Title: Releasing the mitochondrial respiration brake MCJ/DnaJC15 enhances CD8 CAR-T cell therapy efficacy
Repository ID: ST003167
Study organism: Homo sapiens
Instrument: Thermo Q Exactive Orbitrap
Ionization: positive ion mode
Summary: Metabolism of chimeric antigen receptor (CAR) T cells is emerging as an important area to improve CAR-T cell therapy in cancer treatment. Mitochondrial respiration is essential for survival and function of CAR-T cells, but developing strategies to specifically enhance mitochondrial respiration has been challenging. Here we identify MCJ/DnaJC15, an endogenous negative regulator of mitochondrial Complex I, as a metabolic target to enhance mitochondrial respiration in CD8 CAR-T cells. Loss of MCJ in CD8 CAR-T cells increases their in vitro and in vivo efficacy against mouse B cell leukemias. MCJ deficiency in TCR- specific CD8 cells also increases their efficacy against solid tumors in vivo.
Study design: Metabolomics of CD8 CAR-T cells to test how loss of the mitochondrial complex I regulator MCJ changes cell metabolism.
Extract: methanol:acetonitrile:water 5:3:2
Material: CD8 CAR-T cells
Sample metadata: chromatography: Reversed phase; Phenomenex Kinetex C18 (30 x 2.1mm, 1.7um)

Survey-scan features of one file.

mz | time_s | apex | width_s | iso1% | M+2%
94.063 | 41 | 2.7e5 | 1 | - | -
605.550 | 41 | 2.3e5 | 4 | 35 | -
98.984 | 41 | 2.1e5 | 1 | - | -
223.097 | 41 | 2.1e5 | 1 | - | -
629.550 | 41 | 2.1e5 | 4 | 48 | -
101.071 | 41 | 1.6e5 | 2 | - | -
105.327 | 41 | 1.6e5 | 1 | - | -
627.534 | 41 | 1.6e5 | 2 | 24 | -
477.380 | 41 | 1.2e5 | 1 | - | -
577.519 | 41 | 1.1e5 | 2 | - | -
460.269 | 42 | 3.2e7 | 1 | 29 | 5
415.211 | 42 | 2.5e7 | 1 | 27 | 4
432.238 | 42 | 4.6e6 | 1 | 25 | -
437.193 | 42 | 2.7e6 | 1 | 26 | -
119.085 | 42 | 2.4e6 | 1 | - | -
304.300 | 42 | 1.8e6 | 1 | 23 | -
281.138 | 42 | 8.8e5 | 1 | - | -
453.167 | 42 | 8.2e5 | 2 | 24 | -
135.080 | 42 | 5.5e5 | 1 | - | -
813.684 | 42 | 4.1e5 | 7 | 47 | 17
486.265 | 42 | 3.4e5 | 1 | - | -
295.118 | 42 | 2.3e5 | 1 | - | -
526.293 | 42 | 6.0e5 | 1 | 30 | -
488.301 | 42 | 3.8e5 | 1 | - | -
494.324 | 42 | 2.8e5 | 2 | - | -
256.227 | 42 | 2.4e5 | 1 | - | -
297.076 | 42 | 1.6e5 | 1 | - | -
502.293 | 42 | 2.1e6 | 2 | - | -
478.293 | 42 | 4.1e5 | 1 | - | -
288.253 | 42 | 1.7e5 | 1 | - | -
352.321 | 42 | 1.3e5 | 1 | - | -
544.340 | 43 | 4.8e5 | 2 | 34 | -
520.340 | 43 | 3.6e5 | 2 | 28 | -
528.309 | 43 | 2.9e5 | 1 | 30 | -
298.347 | 43 | 2.5e5 | 1 | 20 | -
568.340 | 43 | 1.8e5 | 2 | - | -
395.363 | 43 | 6.8e5 | 2 | - | -
332.331 | 44 | 2.0e5 | 2 | 22 | -
280.264 | 44 | 1.4e5 | 2 | - | -
296.259 | 45 | 1.7e5 | 2 | 20 | -
399.251 | 46 | 1.8e6 | 2 | - | -
338.342 | 47 | 4.0e5 | 3 | 23 | -
149.023 | 47 | 4.6e6 | 2 | 9 | -
279.159 | 47 | 1.7e6 | 2 | 17 | -
301.141 | 47 | 1.2e6 | 2 | - | -
190.050 | 47 | 5.0e5 | 2 | - | -
104.107 | 47 | 4.3e5 | 3 | - | -
205.086 | 47 | 3.5e5 | 2 | - | -
121.028 | 47 | 2.0e5 | 3 | - | -
324.217 | 47 | 1.9e5 | 2 | 17 | -
103.955 | 47 | 1.3e5 | 2 | - | -
223.097 | 47 | 1.2e5 | 2 | - | -
140.082 | 49 | 1.1e6 | 4 | 6 | -
179.093 | 49 | 3.8e5 | 4 | 9 | -
100.039 | 49 | 1.6e5 | 4 | - | -
98.071 | 49 | 1.5e5 | 3 | - | -
424.363 | 50 | 1.2e5 | 2 | - | -
394.353 | 52 | 2.4e5 | 1 | - | -
438.379 | 52 | 2.2e5 | 2 | 24 | -
482.405 | 52 | 1.3e5 | 2 | 28 | -
103.955 | 52 | 6.3e5 | 3 | - | -
109.076 | 54 | 1.8e5 | 3 | - | -
132.987 | 54 | 1.6e5 | 10 | - | -
102.128 | 54 | 1.5e5 | 4 | - | -
104.107 | 54 | 5.2e6 | 2 | 4 | -
107.060 | 54 | 2.1e6 | 3 | 5 | -
127.123 | 54 | 1.8e6 | 2 | 7 | -
103.955 | 54 | 1.5e6 | 1 | - | -
131.060 | 54 | 9.6e5 | 2 | 9 | -
83.060 | 54 | 3.3e5 | 2 | - | -
105.042 | 54 | 3.3e5 | 2 | - | -
95.060 | 54 | 2.9e5 | 2 | - | -
122.924 | 54 | 2.8e5 | 2 | - | -
242.925 | 54 | 2.6e5 | 2 | - | -
258.899 | 54 | 2.4e5 | 2 | - | -
112.087 | 54 | 2.3e5 | 2 | - | -
101.071 | 54 | 1.7e5 | 2 | - | -
274.873 | 54 | 1.7e5 | 2 | - | -
147.977 | 54 | 1.7e5 | 2 | - | -
536.165 | 54 | 1.6e5 | 2 | 42 | 26
377.263 | 54 | 1.3e5 | 7 | - | -
156.042 | 54 | 1.2e5 | 2 | - | -
168.933 | 54 | 1.2e5 | 2 | - | -
184.907 | 54 | 1.2e5 | 4 | - | -
121.076 | 54 | 1.1e5 | 2 | - | -
557.094 | 54 | 1.1e5 | 1 | 37 | 38
144.982 | 56 | 5.5e7 | 2 | 4 | 53
127.123 | 56 | 2.9e6 | 2 | - | -
107.060 | 56 | 2.3e6 | 2 | 5 | -
131.060 | 56 | 1.2e6 | 2 | - | -
105.953 | 56 | 8.5e5 | 2 | - | -
277.062 | 56 | 6.5e5 | 3 | - | -
105.110 | 56 | 3.7e5 | 2 | - | -
421.317 | 56 | 3.5e5 | 3 | - | -
145.979 | 56 | 3.5e5 | 3 | - | -
95.060 | 56 | 3.4e5 | 2 | - | -
122.924 | 56 | 3.3e5 | 2 | - | -
105.042 | 56 | 3.1e5 | 2 | - | -
167.154 | 56 | 2.9e5 | 3 | - | -
112.087 | 56 | 2.5e5 | 2 | - | -
83.060 | 56 | 2.2e5 | 2 | - | -
109.076 | 56 | 2.1e5 | 2 | - | -
147.977 | 56 | 2.0e5 | 3 | - | -
102.128 | 56 | 1.8e5 | 2 | - | -
156.042 | 56 | 1.5e5 | 2 | - | -
101.071 | 56 | 1.4e5 | 2 | - | -
168.933 | 56 | 1.3e5 | 2 | - | -
118.086 | 56 | 1.2e5 | 2 | - | -
86.096 | 56 | 1.2e5 | 2 | - | -
121.076 | 56 | 1.1e5 | 2 | - | -
111.092 | 56 | 1.1e5 | 2 | - | -
399.244 | 56 | 1.1e5 | 2 | - | -
107.060 | 58 | 1.6e6 | 3 | - | -
144.986 | 58 | 3.7e5 | 2 | - | -
122.924 | 58 | 2.4e5 | 3 | - | -
105.110 | 59 | 2.2e5 | 3 | - | -
158.964 | 59 | 1.2e5 | 3 | - | -
226.951 | 60 | 3.6e5 | 2 | - | -
